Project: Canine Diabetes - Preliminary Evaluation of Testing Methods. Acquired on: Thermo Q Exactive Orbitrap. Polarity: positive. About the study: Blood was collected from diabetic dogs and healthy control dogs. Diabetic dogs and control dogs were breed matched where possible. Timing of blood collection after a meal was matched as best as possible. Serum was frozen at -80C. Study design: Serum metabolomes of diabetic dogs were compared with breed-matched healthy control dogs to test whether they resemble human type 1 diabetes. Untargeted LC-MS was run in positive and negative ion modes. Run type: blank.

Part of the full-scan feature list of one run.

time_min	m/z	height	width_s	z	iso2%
15.09	70.9910	1.7e5	4	-	-
15.09	110.8968	9.1e4	2	-	-
15.09	399.3067	1.7e5	5	-	-
15.09	112.0482	1.3e5	54	-	-
15.10	81.5204	4.2e5	2	-	-
15.10	92.0062	1.2e5	1	-	-
15.10	113.0704	1.1e5	1	-	-
15.10	111.1424	1.0e5	3	-	-
15.10	285.2780	7.4e4	3	-	-
15.10	91.0083	3.5e5	2	-	-
15.11	149.0229	2.3e5	3	-	-
15.11	83.0408	6.7e4	43	-	-
15.11	371.1819	5.6e5	2	1	-
15.11	349.1998	4.2e5	2	1	-
15.11	92.0062	1.0e5	3	-	-
15.11	90.0084	7.8e4	2	-	-
15.11	219.0645	6.9e4	2	-	-
15.12	366.2264	2.2e5	2	1	-
15.12	70.9910	1.5e5	2	-	-
15.12	180.9894	6.8e4	7	-	-
15.12	93.5030	9.2e4	8	-	-
15.13	81.5204	4.4e5	2	-	-
15.13	99.0137	1.2e5	10	-	-
15.13	300.2888	3.1e5	3	1	-
15.14	85.0760	2.1e5	1	-	-
15.15	114.5179	9.7e4	4	-	-
15.15	197.1895	7.9e4	7	-	-
15.15	91.0082	3.4e5	2	-	-
15.15	482.4037	7.7e4	2	-	-
15.15	89.0081	4.8e5	6	-	-
15.16	70.9909	1.7e5	3	-	-
15.16	111.1414	1.0e5	1	-	-
15.16	93.5030	8.7e4	1	-	-
15.16	91.0083	3.1e5	1	-	-
15.16	92.0062	1.1e5	2	-	-
15.17	113.0704	1.7e5	1	-	-
15.17	85.0760	3.6e5	1	-	-
15.17	111.1442	7.0e4	2	-	-
15.17	280.2627	8.6e4	3	-	-
15.18	81.5204	4.5e5	4	-	-
